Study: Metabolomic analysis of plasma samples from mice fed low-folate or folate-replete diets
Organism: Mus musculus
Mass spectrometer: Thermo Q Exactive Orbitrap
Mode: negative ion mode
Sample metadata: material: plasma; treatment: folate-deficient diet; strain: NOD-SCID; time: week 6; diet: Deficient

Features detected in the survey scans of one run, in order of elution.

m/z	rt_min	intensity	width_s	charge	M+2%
82.030	6.70	5.4e4	14	-	-
277.145	6.70	4.7e4	156	-	-
242.079	6.72	2.9e5	15	1	-
126.020	6.72	2.3e5	14	-	-
294.766	6.72	1.3e5	58	-	-
94.982	6.72	6.2e4	8	-	-
124.986	6.74	1.0e5	14	-	-
180.053	6.74	9.9e4	15	-	-
127.052	6.74	8.4e4	16	-	-
115.077	6.76	3.2e5	152	1	-
465.305	6.76	9.6e4	60	-	-
187.025	6.76	8.8e4	27	-	-
125.024	6.76	6.3e4	8	-	-
209.828	6.76	4.1e4	48	-	-
267.035	6.77	2.0e5	18	-	-
308.078	6.77	1.4e5	13	-	-
141.067	6.77	1.1e5	14	-	-
312.113	6.77	8.3e4	14	-	-
124.954	6.77	6.9e4	7	-	-
325.103	6.77	6.5e4	18	-	-
133.087	6.77	6.1e4	205	-	-
201.018	6.77	6.0e4	15	-	-
261.150	6.77	5.3e4	83	-	-
186.017	6.77	4.9e4	29	-	-
389.134	6.77	4.3e4	11	-	-
163.054	6.79	1.5e5	13	-	-
367.152	6.79	1.5e5	16	1	-
376.935	6.79	1.5e5	20	-	-
145.051	6.79	1.2e5	19	-	-
404.980	6.79	6.2e4	14	-	-
127.040	6.79	5.5e4	21	-	-
374.087	6.79	5.4e4	13	-	-
159.078	6.79	5.1e4	15	-	-
134.028	6.79	4.9e4	12	-	-
327.002	6.79	4.6e4	12	-	-
172.993	6.79	4.0e4	91	-	-
367.038	6.81	4.4e5	12	1	7
335.116	6.81	3.9e5	12	1	-
214.833	6.81	2.7e5	124	-	-
131.035	6.81	1.9e5	14	-	-
300.987	6.81	1.7e5	16	-	-
143.035	6.81	1.5e5	18	-	-
304.124	6.81	1.2e5	19	-	-
116.036	6.81	9.8e4	16	-	-
289.017	6.81	9.4e4	19	-	-
71.014	6.81	9.2e4	9	-	-
344.017	6.81	9.0e4	18	-	-
247.064	6.81	8.1e4	12	-	-
431.104	6.81	7.8e4	11	-	-
499.185	6.81	6.6e4	9	-	-
311.043	6.81	6.5e4	9	-	-
445.015	6.81	5.9e4	9	-	-
106.981	6.81	4.1e4	8	-	-
135.945	6.81	3.9e4	48	-	-
222.099	6.81	3.8e4	19	-	-
411.116	6.81	3.8e4	14	-	-
113.025	6.83	4.0e5	14	-	-
345.013	6.83	3.8e5	16	1	-
291.090	6.83	3.3e5	11	1	-
212.835	6.83	2.9e5	122	-	-
125.991	6.83	2.8e5	12	-	-
199.038	6.83	2.7e5	14	-	-
223.009	6.83	2.5e5	15	-	-
173.057	6.83	2.2e5	16	-	-
79.957	6.83	1.5e5	11	-	-
298.957	6.83	1.2e5	18	-	-
202.969	6.83	1.2e5	14	-	-
318.997	6.83	1.0e5	12	-	-
297.048	6.83	9.6e4	42	-	-
387.078	6.83	9.6e4	13	-	-
234.935	6.83	9.2e4	18	-	-
130.051	6.83	9.2e4	14	-	-
290.094	6.83	9.2e4	9	-	-
203.068	6.83	9.2e4	14	-	-
198.866	6.83	8.9e4	115	-	-
265.148	6.83	8.1e4	89	-	-
83.014	6.83	7.3e4	20	-	-
199.098	6.83	7.2e4	33	-	-
229.034	6.83	7.1e4	14	-	-
222.013	6.83	7.0e4	16	-	-
207.069	6.83	6.6e4	11	-	-
266.039	6.83	5.9e4	18	-	-
203.869	6.83	4.6e4	81	-	-
285.800	6.83	4.6e4	98	-	-
413.094	6.83	4.1e4	13	-	-
225.036	6.85	2.3e5	16	-	-
334.120	6.85	1.2e5	11	-	-
264.088	6.85	1.2e5	16	-	-
374.150	6.85	1.2e5	15	-	-
349.113	6.85	8.2e4	11	-	-
336.080	6.85	6.2e4	14	-	-
299.990	6.85	5.6e4	16	-	-
224.028	6.85	3.9e4	18	-	-
167.035	6.87	2.2e5	14	-	-
301.006	6.87	1.3e5	20	-	-
216.831	6.87	1.2e5	121	-	-
122.976	6.87	1.2e5	66	-	-
296.764	6.87	8.3e4	58	-	-
285.046	6.87	6.5e4	15	-	-
124.955	6.87	6.5e4	9	-	-
